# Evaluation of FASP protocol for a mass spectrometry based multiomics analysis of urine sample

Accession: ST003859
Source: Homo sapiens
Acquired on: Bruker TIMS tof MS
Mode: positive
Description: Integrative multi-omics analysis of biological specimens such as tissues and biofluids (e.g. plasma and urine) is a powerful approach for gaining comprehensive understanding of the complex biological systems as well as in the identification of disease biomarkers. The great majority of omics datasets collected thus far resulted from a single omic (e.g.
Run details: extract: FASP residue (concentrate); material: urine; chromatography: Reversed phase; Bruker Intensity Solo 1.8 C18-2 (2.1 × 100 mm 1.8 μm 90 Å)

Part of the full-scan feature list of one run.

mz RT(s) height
327.1983 387 5.9e4
247.1419 387 3.6e4
344.2247 387 3.4e4
349.1801 387 3.3e4
188.0690 388 3.4e4
300.1778 388 2.2e4
739.6162 389 1.8e4
592.0954 389 1.4e4
739.3658 389 1.2e4
629.7152 389 2.3e4
545.1324 389 2.3e4
591.8951 389 1.9e4
565.1947 390 3.2e4
295.1117 390 1.3e4
330.1880 390 1.1e5
427.1540 390 1.5e4
441.1462 390 1.4e4
89.0379 390 1.4e4
190.0482 391 2.2e4
276.1780 391 2.0e4
340.0995 392 1.6e4
276.1237 392 1.2e4
314.1683 393 1.7e4
258.1677 393 1.2e4
325.1729 394 1.8e4
263.1366 394 6.7e4
70.0645 394 2.1e4
393.1481 394 1.2e4
341.1675 395 1.4e5
525.1891 395 1.4e4
433.2618 395 1.3e4
143.0689 395 1.2e4
197.1266 396 2.2e4
338.0838 398 8.7e4
330.1881 399 2.3e4
292.1550 400 7.6e4
195.0858 400 3.4e4
316.1184 400 3.3e4
388.2504 401 3.3e4
371.2240 401 2.8e4
